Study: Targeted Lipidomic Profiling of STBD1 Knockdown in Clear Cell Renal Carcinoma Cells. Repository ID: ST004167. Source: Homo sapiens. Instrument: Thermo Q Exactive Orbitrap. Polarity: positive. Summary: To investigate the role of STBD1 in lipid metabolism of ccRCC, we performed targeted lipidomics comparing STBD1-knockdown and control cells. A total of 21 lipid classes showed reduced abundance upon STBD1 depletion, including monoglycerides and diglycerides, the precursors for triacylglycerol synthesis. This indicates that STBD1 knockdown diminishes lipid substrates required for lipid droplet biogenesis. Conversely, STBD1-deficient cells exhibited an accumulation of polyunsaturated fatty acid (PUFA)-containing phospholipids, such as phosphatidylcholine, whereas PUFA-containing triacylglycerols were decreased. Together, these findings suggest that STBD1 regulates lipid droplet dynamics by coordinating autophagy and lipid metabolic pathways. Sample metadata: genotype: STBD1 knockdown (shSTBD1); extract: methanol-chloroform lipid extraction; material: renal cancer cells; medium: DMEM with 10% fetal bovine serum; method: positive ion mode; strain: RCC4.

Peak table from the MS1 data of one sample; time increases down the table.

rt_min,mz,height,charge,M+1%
16.29,341.3048,1.9e5,-,-
16.29,230.2475,1.8e5,-,-
16.29,665.4606,1.6e5,-,-
16.29,256.2631,1.4e5,-,-
16.32,918.8468,4.0e5,1,48
16.32,313.2732,3.5e5,-,-
16.32,843.6849,3.5e5,-,-
16.32,938.8157,3.4e5,1,59
16.32,891.8197,3.1e5,-,-
16.32,912.8009,2.9e5,1,69
16.32,251.2004,2.8e5,-,-
16.32,395.9065,2.5e5,-,-
16.32,880.8317,2.0e5,-,-
16.32,694.5387,1.6e5,-,-
16.32,384.3472,1.3e5,-,-
16.32,512.4163,1.3e5,-,-
16.32,313.2371,1.1e5,-,-
16.32,516.3324,1.0e5,-,-
16.32,269.2471,9.3e4,-,-
16.32,228.2316,8.8e4,-,-
16.32,239.2004,8.5e4,-,-
16.34,869.7008,2.4e5,-,-
16.34,944.8634,2.4e5,-,-
16.34,661.0738,2.1e5,2,82
16.34,917.8356,1.9e5,-,-
16.34,965.8365,1.2e5,-,-
16.37,958.8791,3.2e5,1,75
16.37,817.8847,2.9e5,-,-
16.37,895.7148,2.6e5,1,67
16.37,984.8946,1.9e5,1,73
16.37,500.2772,1.3e5,-,-
16.37,1477.0868,7.0e4,-,-
16.37,1456.0244,6.8e4,-,-
16.37,488.3008,5.0e4,-,-
16.37,576.4180,4.1e4,-,-
16.37,298.2456,4.0e4,-,-
16.40,921.7309,1.9e5,1,56
16.40,1028.8649,1.7e5,1,90
16.40,970.8785,1.3e5,1,74
16.40,943.8520,9.9e4,-,-
16.40,944.7772,7.5e4,-,-
16.40,437.1936,5.5e4,-,-
16.40,428.3848,2.8e4,-,-
16.40,690.5057,2.4e4,-,-
16.42,955.7731,4.4e5,-,-
16.42,1003.8511,1.5e5,-,-
16.42,981.7878,1.3e5,-,-
16.42,717.7348,1.1e5,-,-
16.42,760.5843,5.5e4,-,-
16.42,440.2165,5.2e4,-,-
16.42,471.4522,5.1e4,-,-
16.42,228.1955,4.7e4,-,-
16.42,1034.9115,4.7e4,-,-
16.42,1008.8078,4.3e4,-,-
16.42,571.4616,3.9e4,-,-
16.42,685.4360,3.2e4,-,-
16.45,815.7098,5.3e5,1,53
16.45,697.5895,4.3e5,1,44
16.45,563.5038,2.6e5,-,-
16.45,785.6993,2.5e5,-,-
16.45,526.2929,2.2e5,1,27
16.45,780.7438,1.9e5,-,-
16.45,537.4879,1.4e5,-,-
16.45,857.6988,1.3e5,-,-
16.45,883.7163,1.3e5,1,58
16.45,751.5619,7.2e4,-,-
16.45,535.5089,7.0e4,-,-
16.45,591.5348,6.4e4,-,-
16.45,565.5182,4.8e4,-,-
16.45,432.2379,3.9e4,-,-
16.45,249.1846,3.8e4,-,-
16.45,281.2108,3.7e4,-,-
16.45,990.8483,3.5e4,-,-
16.45,265.2525,3.2e4,-,-
16.48,994.8785,1.5e5,1,70
16.48,589.5196,1.1e5,-,-
16.48,969.8675,9.8e4,-,-
16.48,806.7604,9.5e4,1,49
16.48,811.7158,7.9e4,-,-
16.48,748.5278,7.5e4,-,-
16.48,1008.8936,7.4e4,1,59
16.48,600.4684,6.2e4,-,-
16.48,909.7306,5.3e4,-,-
16.48,276.1955,4.3e4,-,-
16.48,488.3945,3.8e4,-,-
16.48,430.9139,3.7e4,-,-
16.48,245.1380,3.3e4,-,-
16.48,295.9562,2.9e4,-,-
16.48,568.5671,2.8e4,-,-
16.48,615.4872,2.8e4,-,-
16.48,753.6136,2.7e4,-,-
16.51,1036.9270,1.7e5,1,67
16.51,1022.9112,1.0e5,1,80
16.51,1020.8951,7.9e4,-,-
16.51,1063.9460,6.5e4,-,-
16.51,997.8980,5.6e4,1,64
16.51,239.2245,4.9e4,-,-
16.51,213.1120,2.2e4,-,-
16.53,352.1080,3.3e5,-,-
16.53,1010.9093,1.2e5,-,-
16.53,920.7758,1.2e5,-,-
16.53,1009.8199,8.1e4,-,-
16.53,948.7503,7.5e4,-,-
16.53,939.7765,5.9e4,-,-
16.53,420.8847,4.5e4,-,-
16.53,258.2788,3.4e4,-,-
16.53,206.8937,3.0e4,-,-
16.56,914.8170,5.0e5,1,63
16.56,1004.8641,2.8e5,1,75
16.56,909.8113,2.5e5,-,-
16.56,914.7673,1.8e5,-,-
16.56,968.8603,1.2e5,-,-
16.56,528.3092,1.1e5,-,-
16.56,832.7756,1.0e5,-,-
16.56,945.7901,8.8e4,-,-
16.59,502.2926,5.1e5,1,32
16.59,940.8321,3.7e5,1,85
16.59,724.5272,2.3e5,-,-
16.59,570.4581,1.9e5,-,-
16.59,239.1485,1.1e5,-,-
16.59,1030.8788,1.1e5,-,-
16.59,271.2266,1.0e5,-,-
16.59,270.2141,9.6e4,-,-
16.59,658.5104,8.6e4,-,-
16.59,255.1951,7.9e4,-,-
16.59,283.2631,7.6e4,-,-
16.59,503.3196,7.1e4,-,-
16.59,283.1899,6.4e4,-,-
16.59,362.9260,6.0e4,-,-
16.59,285.2058,5.6e4,-,-
16.61,1688.4941,6.3e5,-,-
16.61,605.5507,6.2e5,1,53
16.61,871.7150,6.1e5,1,61
16.61,549.4876,4.2e5,1,39
16.61,1741.5275,3.8e5,1,59
16.61,867.8191,3.8e5,-,-
16.61,944.8645,3.4e5,1,90
16.61,765.5781,3.2e5,-,-
16.61,966.8475,3.2e5,1,61
16.61,939.7154,3.1e5,1,68
16.61,972.8960,3.1e5,1,60
16.61,845.7003,2.9e5,-,-
16.61,851.9001,2.8e5,-,-
16.61,986.9102,2.8e5,1,88
16.61,846.7026,2.5e5,-,-
16.61,913.6994,2.3e5,-,-
16.61,526.4319,2.2e5,-,-
16.61,949.7463,2.1e5,-,-
16.61,992.8624,1.6e5,1,71
16.61,966.7352,1.5e5,-,-
16.61,416.2150,1.4e5,-,-
16.61,396.4078,1.2e5,-,-
16.61,468.3900,1.1e5,-,-
16.61,206.1897,1.1e5,-,-
16.61,235.2053,1.1e5,-,-
16.61,227.2001,1.1e5,-,-
16.61,295.2268,1.0e5,-,-
16.61,241.1795,9.4e4,-,-
16.61,685.5524,8.6e4,-,-
16.64,575.5037,2.6e5,-,-
16.64,923.7464,2.3e5,-,-
16.64,282.2791,1.3e5,-,-
16.64,255.2317,1.0e5,-,-
16.64,302.3050,8.6e4,-,-
16.64,281.2472,6.8e4,-,-
16.64,474.2855,6.4e4,-,-
16.64,217.1067,5.9e4,-,-
16.64,494.5271,5.9e4,-,-
16.64,220.9343,5.0e4,-,-
16.64,229.1432,4.9e4,-,-
16.66,453.2290,6.0e5,-,-
16.66,884.8065,5.3e5,1,62
16.66,915.7767,3.3e5,1,67
16.66,889.7622,3.0e5,-,-
16.66,858.7918,1.7e5,-,-
16.66,237.2212,6.7e4,-,-
16.69,1012.9252,1.4e5,1,51
16.69,527.4351,4.3e4,-,-
16.72,1721.4682,5.8e5,1,131
16.72,941.7940,8.8e4,-,-
16.72,352.8973,4.9e4,-,-
16.72,311.2214,4.2e4,-,-
16.74,921.7882,5.1e5,1,72
16.74,591.5349,3.0e5,1,44
16.74,565.5197,2.6e5,1,44
16.74,526.2929,2.0e5,1,29
16.74,1011.8352,1.7e5,1,82
16.74,216.9225,1.3e5,-,-
16.74,1038.9404,1.1e5,1,65
16.74,996.8941,8.2e4,-,-
16.74,859.7137,7.6e4,-,-
16.74,1040.0683,6.4e4,1,91
16.74,962.8553,4.1e4,1,87
16.77,561.5244,3.8e5,1,47
16.77,942.8478,3.4e5,1,71
16.77,865.7639,3.2e5,1,51
16.77,520.5385,3.1e5,1,26
16.77,929.9851,1.8e5,1,94
16.77,589.5555,1.6e5,-,-
16.77,817.7643,1.4e5,-,-
16.77,1033.8975,1.1e5,-,-
16.77,1032.8961,1.0e5,-,-
16.77,924.8384,8.2e4,-,-
16.77,540.4476,7.9e4,-,-
16.77,947.8045,7.2e4,-,-
16.77,589.5192,5.0e4,-,-
16.77,568.5664,3.4e4,-,-
16.77,311.2577,3.0e4,-,-
16.80,415.2116,4.2e5,-,-
16.80,944.8607,3.8e5,-,-
16.80,294.9514,3.1e5,-,-
16.80,391.2840,2.3e5,1,28
16.80,300.1445,1.5e5,-,-
16.80,205.1949,1.4e5,-,-
16.80,587.5402,1.2e5,-,-
16.80,471.4522,9.2e4,-,-
16.80,523.6009,6.8e4,-,-
16.80,751.5628,6.2e4,-,-
16.80,554.5876,5.9e4,-,-
16.80,628.4996,5.5e4,-,-
16.80,242.1204,4.2e4,-,-
16.80,358.3676,3.9e4,-,-
16.80,372.3476,3.8e4,-,-
16.80,267.2317,3.3e4,-,-
16.83,936.8431,3.9e5,-,-
16.83,886.8224,3.2e5,1,48
16.83,203.1794,2.4e5,-,-
16.83,219.2104,1.9e5,-,-
16.83,215.1792,1.6e5,-,-
16.83,250.9875,1.4e5,-,-
16.83,217.1948,1.4e5,-,-
16.83,473.2647,1.1e5,-,-
16.83,452.3949,9.3e4,-,-
16.83,314.2687,7.4e4,-,-
16.83,428.3846,7.3e4,-,-
16.83,483.4087,6.5e4,-,-
16.83,600.4686,6.2e4,-,-
16.83,246.2424,5.2e4,-,-
16.85,631.5659,4.8e5,-,-
16.85,502.2929,3.1e5,-,-
16.85,521.0399,2.8e5,-,-
16.85,664.4576,2.4e5,1,21
16.85,1000.9266,2.0e5,1,68
16.85,438.3792,2.0e5,-,-
16.85,752.5599,1.9e5,-,-
16.85,968.8627,1.5e5,1,84
16.85,994.8812,1.2e5,-,-
16.85,355.2841,8.7e4,-,-
16.85,284.2946,7.6e4,-,-
16.85,680.4802,7.4e4,-,-
16.85,215.1275,7.3e4,-,-
16.85,391.3413,6.7e4,-,-
16.85,314.2768,6.0e4,-,-
16.85,252.2036,5.7e4,-,-
16.85,330.3362,5.4e4,-,-
16.85,279.1591,5.4e4,-,-
16.85,610.1842,4.4e4,-,-
16.88,946.8779,5.1e5,1,89
16.88,925.7621,4.9e5,1,42
16.88,480.3083,4.4e5,-,-
16.88,822.7896,3.9e5,1,74
16.88,848.8050,3.5e5,1,45
16.88,702.5424,3.0e5,1,43
16.88,549.5246,2.4e5,-,-
16.88,339.2889,1.8e5,-,-
16.88,502.3162,1.8e5,-,-
16.88,253.2158,1.6e5,-,-
16.88,283.2264,1.5e5,-,-
16.88,995.8803,1.4e5,-,-
16.88,827.7447,1.3e5,-,-
16.88,964.8693,1.1e5,-,-
16.88,424.3634,1.1e5,-,-
16.88,614.4843,1.1e5,-,-
16.88,267.1951,9.1e4,-,-
16.88,584.4733,8.8e4,-,-
16.88,694.5376,8.7e4,-,-
16.88,223.1688,8.1e4,-,-
16.88,766.5815,7.9e4,-,-
16.88,425.3664,6.7e4,-,-
16.88,327.2895,6.7e4,-,-
16.88,276.1954,6.5e4,-,-
16.88,227.1275,6.2e4,-,-
16.90,383.3305,3.6e5,-,-
16.90,917.7931,2.4e5,1,72
16.90,943.8087,1.9e5,1,88
16.90,746.6802,1.7e5,-,-
16.90,1014.9426,1.6e5,1,58
16.90,384.3339,1.6e5,-,-
16.90,299.2578,9.4e4,-,-
16.90,891.7775,8.4e4,-,-
16.90,377.3261,8.1e4,-,-
16.90,892.7866,7.7e4,-,-
16.90,228.1956,7.4e4,-,-
16.90,394.3529,7.1e4,-,-
16.90,485.4677,7.0e4,-,-
16.90,522.3556,6.5e4,-,-
16.90,488.3950,4.7e4,-,-
16.93,961.8191,2.6e5,1,69
16.96,1008.8957,6.4e5,1,69
16.96,987.8354,1.9e5,1,63
16.96,1013.8505,1.5e5,1,68
16.96,824.7697,3.5e4,-,-
16.96,233.1898,2.7e4,-,-
16.98,871.7727,5.4e5,1,56
16.98,923.8040,5.2e5,1,75
16.98,845.7966,4.0e5,1,70
16.98,1034.9109,2.3e5,1,78
16.98,970.8783,1.6e5,1,77
16.98,949.8204,1.5e5,-,-
16.98,946.9169,1.5e5,1,72
16.98,591.5356,1.4e5,-,-
16.98,593.5507,1.4e5,-,-
16.98,913.7645,7.3e4,-,-
16.98,565.5192,7.2e4,-,-
16.98,926.8550,4.9e4,-,-
16.98,927.8553,4.7e4,-,-
16.98,952.8697,4.6e4,-,-
16.98,413.2664,4.5e4,-,-
16.98,380.3369,3.4e4,-,-
16.98,385.3499,3.1e4,-,-
17.01,591.5710,4.6e5,1,58
17.01,888.8382,4.3e5,1,72
17.01,878.8543,3.0e5,-,-
17.01,920.9009,2.7e5,1,77
17.01,852.8380,2.1e5,-,-
17.01,523.4722,1.3e5,-,-
17.01,540.5345,1.0e5,-,-
17.01,352.8975,6.1e4,-,-
17.01,281.2475,6.0e4,-,-
17.01,439.3823,5.5e4,-,-
17.01,1060.9261,5.2e4,1,77
17.01,1039.8674,4.8e4,-,-
17.01,265.2162,4.4e4,-,-
17.01,557.4459,3.4e4,-,-
17.01,250.1778,3.0e4,-,-
17.01,412.8533,3.0e4,-,-
17.01,270.2425,2.9e4,-,-
17.04,893.7940,1.7e5,1,60
17.04,615.5718,6.2e4,-,-
17.04,575.5038,4.4e4,-,-
17.07,996.8938,7.9e4,1,88
17.07,920.8128,6.2e4,-,-
17.09,1016.9581,4.8e5,1,67
17.09,633.5817,4.6e5,1,46
17.09,974.9107,3.1e5,1,71
17.09,1002.9424,3.0e5,1,71
17.09,966.8846,2.9e5,-,-
17.09,914.8540,2.3e5,1,70
17.09,480.3087,2.0e5,-,-
17.09,730.5747,1.3e5,-,-
17.09,1028.9573,1.0e5,-,-
17.09,603.5708,1.0e5,-,-
17.09,971.8403,8.6e4,1,42
17.09,1043.9782,7.4e4,-,-
17.09,344.3157,6.0e4,-,-
17.09,341.2324,6.0e4,-,-
17.09,358.3679,4.8e4,-,-
17.09,239.1488,4.6e4,-,-
17.09,252.2321,4.1e4,-,-
17.09,228.2322,3.9e4,-,-
17.09,295.9564,3.8e4,-,-
17.09,243.1226,3.5e4,-,-
17.12,577.5553,6.3e5,1,26
17.12,948.8938,5.9e5,1,68
17.12,976.9260,5.3e5,1,61
17.12,551.5396,4.9e5,1,52
17.12,936.8929,4.6e5,1,51
17.12,855.7779,4.4e5,1,47
17.12,824.8066,3.7e5,1,69
17.12,945.8241,3.6e5,1,61
17.12,962.9103,3.5e5,1,60
17.12,876.8383,3.4e5,1,67
17.12,967.8891,2.9e5,1,34
17.12,829.7620,2.2e5,1,61
17.12,928.7817,2.1e5,-,-
17.12,989.8507,1.9e5,1,67
17.12,750.5592,1.6e5,1,55
17.12,631.5658,1.3e5,-,-
17.12,833.7953,1.1e5,-,-
17.12,496.4212,9.6e4,-,-
17.12,516.3327,9.4e4,1,29
17.12,488.3009,8.4e4,-,-
17.12,760.5848,6.8e4,-,-
17.12,241.2158,6.7e4,-,-
17.12,283.1903,6.3e4,-,-
17.12,408.3684,5.9e4,-,-
17.12,226.1798,5.6e4,-,-
17.12,206.1903,5.2e4,-,-
17.12,229.1433,5.1e4,-,-
17.12,263.2368,5.1e4,-,-
17.12,420.8851,4.4e4,-,-
17.12,399.3470,4.4e4,-,-
17.12,432.2384,3.8e4,-,-
17.12,681.4838,3.5e4,-,-
17.12,280.2352,3.2e4,-,-
17.12,272.2581,3.2e4,-,-
17.12,280.2635,2.9e4,-,-
17.12,417.2179,2.9e4,-,-
17.12,369.2635,2.7e4,-,-
17.15,1010.9106,4.7e5,1,74
